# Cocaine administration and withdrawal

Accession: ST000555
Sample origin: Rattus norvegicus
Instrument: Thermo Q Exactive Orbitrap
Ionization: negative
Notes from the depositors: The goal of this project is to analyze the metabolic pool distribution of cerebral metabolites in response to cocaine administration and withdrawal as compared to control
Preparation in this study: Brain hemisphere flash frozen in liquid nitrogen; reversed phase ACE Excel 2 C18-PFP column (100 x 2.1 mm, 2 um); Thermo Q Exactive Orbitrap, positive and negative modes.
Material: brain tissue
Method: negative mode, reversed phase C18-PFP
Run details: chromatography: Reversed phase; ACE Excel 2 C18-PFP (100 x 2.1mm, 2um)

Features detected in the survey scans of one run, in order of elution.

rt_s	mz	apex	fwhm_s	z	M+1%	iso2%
85	433.3	1.4e4	2	-	-	-
85	352.3	6.7e3	2	-	-	-
85	269.1	8.7e3	2	-	-	-
85	546.1	5.5e3	2	-	-	-
86	155.1	1.6e4	2	1	11	-
86	344.1	1.0e4	3	-	-	-
86	521.2	9.5e3	3	-	-	-
86	306.1	9.4e3	2	-	-	-
86	314.0	8.5e3	2	-	-	-
86	200.1	7.5e3	2	-	-	-
86	469.2	7.0e3	2	1	35	-
86	303.1	6.9e3	2	-	-	-
86	481.1	6.1e3	2	-	-	-
86	482.0	6.0e3	2	-	-	-
86	463.9	3.5e4	2	1	20	7
86	341.0	9.1e3	2	-	-	-
86	409.1	8.6e3	2	-	-	-
86	520.2	7.9e3	2	-	-	-
86	190.1	7.8e3	2	-	-	-
86	343.1	7.8e3	2	-	-	-
86	495.1	7.2e3	2	1	52	-
86	370.2	6.1e3	2	-	-	-
86	276.1	6.0e3	2	-	-	-
86	648.0	5.4e3	1	-	-	-
87	374.1	3.8e4	4	1	26	-
87	179.0	2.8e4	2	1	14	-
87	423.0	2.3e4	2	1	38	17
87	554.0	1.4e4	2	-	-	-
87	404.2	1.4e4	2	-	-	-
87	264.1	7.2e3	2	-	-	-
87	417.2	6.0e3	2	-	-	-
87	422.2	5.7e3	4	-	-	-
87	461.4	2.7e4	3	-	-	-
87	381.2	2.3e4	2	1	29	11
87	310.1	2.2e4	2	1	18	11
87	298.1	9.1e3	2	-	-	-
87	342.1	7.9e3	2	-	-	-
87	173.1	7.4e3	2	-	-	-
87	529.1	9.0e3	2	-	-	-
87	723.0	7.3e3	2	-	-	-
87	547.2	7.1e3	3	-	-	-
87	563.2	6.4e3	2	-	-	-
88	116.1	1.5e4	2	-	-	-
88	380.2	1.5e4	2	-	-	-
88	302.1	1.0e4	2	-	-	-
88	129.2	7.9e3	3	-	-	-
88	475.2	7.3e3	3	-	-	-
88	286.2	7.2e3	3	-	-	-
88	592.9	7.2e3	3	-	-	-
88	88.1	6.2e3	2	-	-	-
88	146.1	6.1e3	2	-	-	-
88	528.6	6.1e3	2	-	-	-
88	459.2	5.9e3	2	-	-	-
88	476.0	3.9e4	2	1	29	-
88	231.2	9.3e3	2	-	-	-
88	371.2	7.8e3	4	-	-	-
88	435.2	6.1e3	3	-	-	-
89	290.2	2.2e4	2	-	-	-
89	454.2	1.9e4	2	1	26	-
89	160.0	1.1e4	2	-	-	-
89	197.1	8.6e3	27	-	-	-
89	642.0	6.5e3	2	-	-	-
89	712.2	5.9e3	4	1	28	-
89	389.1	9.4e3	3	1	39	-
89	490.1	8.5e3	2	-	-	-
89	769.1	8.4e3	2	-	-	-
89	355.1	7.9e3	2	-	-	-
89	482.1	7.3e3	2	1	20	-
89	201.2	7.3e3	2	-	-	-
90	494.9	2.5e4	1	1	21	14
90	224.1	2.0e4	2	-	-	-
90	453.2	1.9e4	2	-	-	-
90	272.2	1.4e4	2	-	-	-
90	400.2	1.3e4	2	-	-	-
90	506.2	1.2e4	2	1	22	-
90	472.0	8.8e3	2	-	-	-
90	394.1	7.0e3	1	-	-	-
90	317.2	6.9e3	3	-	-	-
90	429.2	6.7e3	2	-	-	-
90	473.0	6.6e3	2	1	48	-
90	236.1	3.2e4	2	1	16	-
91	221.2	3.8e4	2	1	6	-
91	687.0	1.5e4	2	1	65	-
91	465.3	8.4e3	3	-	-	-
91	440.2	6.1e3	3	-	-	-
91	167.0	2.5e4	2	1	13	-
91	256.2	7.0e3	2	-	-	-
91	541.1	6.8e3	4	-	-	-
91	689.1	2.4e4	2	1	32	16
91	324.2	2.1e4	2	1	20	-
91	350.1	2.1e4	5	1	27	-
91	141.1	1.4e4	2	-	-	-
91	475.2	9.0e3	2	-	-	-
91	301.2	8.2e3	2	-	-	-
91	703.1	6.7e3	2	1	34	-
92	216.0	2.6e4	2	1	13	-
92	302.1	1.5e4	2	-	-	-
92	622.0	1.5e4	2	-	-	-
92	239.1	6.8e3	2	-	-	-
92	434.2	5.5e3	4	-	-	-
92	206.1	2.5e4	2	-	-	-
92	259.2	2.1e4	2	1	15	-
92	274.1	1.9e4	2	-	-	-
92	460.2	1.4e4	2	-	-	-
92	229.2	1.0e4	2	-	-	-
92	389.2	7.8e3	2	-	-	-
92	574.4	5.5e3	2	1	45	-
93	257.1	2.9e4	2	1	18	-
93	679.9	2.2e4	2	1	46	-
93	612.2	2.1e4	2	1	28	-
93	476.3	1.9e4	2	-	-	-
93	228.1	1.7e4	2	-	-	-
93	503.1	1.2e4	2	1	34	-
93	972.9	8.9e3	4	-	-	-
93	755.9	8.6e3	2	-	-	-
93	665.0	7.0e3	1	-	-	-
93	635.0	5.9e3	2	1	39	-
93	305.2	5.9e3	2	-	-	-
93	627.1	5.9e3	2	-	-	-
93	567.2	3.6e4	2	1	25	-
93	451.0	1.3e4	2	-	-	-
93	736.1	8.2e3	2	-	-	-
93	850.1	5.6e3	2	-	-	-
93	227.2	5.6e3	3	-	-	-
93	638.2	5.4e3	2	-	-	-
94	835.1	2.3e4	2	-	-	-
94	444.1	1.7e4	2	-	-	-
94	712.1	1.1e4	2	-	-	-
94	279.1	8.1e3	2	1	21	-
94	330.1	3.0e4	2	1	23	-
94	597.9	1.3e4	2	-	-	-
94	256.3	8.2e3	3	-	-	-
94	288.2	6.0e3	4	-	-	-
94	207.0	5.3e3	3	-	-	-
95	208.1	2.7e4	2	1	23	14
95	551.0	1.3e4	3	-	-	-
95	251.1	8.5e3	3	1	21	-
95	743.9	6.8e3	3	1	52	-
95	591.2	2.6e4	3	1	38	14
95	859.0	2.5e4	2	1	44	17
95	420.2	2.1e4	2	1	22	-
95	987.1	6.7e3	2	1	26	27
96	229.0	2.6e4	2	1	17	-
96	591.3	2.4e4	5	1	41	16
96	393.2	1.3e4	2	-	-	-
96	713.0	1.1e4	2	-	-	-
96	753.3	1.0e4	3	-	-	-
96	610.0	7.3e3	2	-	-	-
96	264.2	7.2e3	3	-	-	-
96	810.2	6.5e3	2	-	-	-
96	761.1	3.4e4	2	1	32	11
96	372.2	2.1e4	2	-	-	-
96	369.2	1.6e4	2	1	23	-
96	664.0	1.0e4	2	1	39	-
96	378.3	1.0e4	2	-	-	-
96	754.2	8.3e3	2	-	-	-
96	232.1	7.6e3	2	-	-	-
96	656.0	6.8e3	2	-	-	-
96	478.0	6.6e3	3	1	48	-
96	971.5	6.2e3	1	-	-	-
96	409.2	6.0e3	2	-	-	-
96	946.1	1.7e4	3	1	63	-
96	141.4	7.1e3	2	-	-	-
97	243.2	1.4e4	2	-	-	-
97	696.0	1.0e4	2	-	-	-
97	328.1	7.9e3	3	-	-	-
97	288.1	7.4e3	3	1	25	-
97	453.2	6.6e3	5	-	-	-
97	326.2	5.3e3	4	-	-	-
97	170.0	3.6e4	2	-	-	-
97	316.1	2.4e4	2	-	-	-
97	824.9	2.3e4	2	1	48	14
97	768.9	1.6e4	2	1	40	15
97	895.9	1.3e4	2	1	30	-
97	870.1	5.8e3	2	-	-	-
98	327.3	1.3e4	2	-	-	-
98	383.2	1.9e4	2	1	29	-
98	393.2	1.6e4	1	1	22	-
98	435.2	1.3e4	4	1	37	-
98	452.2	9.6e3	14	-	-	-
98	341.2	6.7e3	2	1	25	-
98	301.2	6.0e3	2	-	-	-
98	134.1	6.0e3	2	-	-	-
98	444.3	5.8e3	2	-	-	-
99	419.2	1.4e4	2	-	-	-
99	434.1	9.2e3	8	-	-	-
99	256.2	8.9e3	3	-	-	-
99	231.1	6.0e3	2	-	-	-
99	590.0	1.9e4	2	-	-	-
99	542.3	1.4e4	2	1	29	-
99	245.0	1.0e4	2	1	25	-
99	677.3	9.3e3	2	1	49	-
99	454.2	8.0e3	2	-	-	-
99	445.3	6.6e3	2	1	41	-
99	162.1	5.4e3	4	-	-	-
99	325.2	5.4e3	4	-	-	-
100	442.2	8.6e3	4	1	48	-
100	971.6	7.2e3	3	-	-	-
100	386.2	6.9e3	3	-	-	-
100	689.1	6.5e3	2	1	49	-
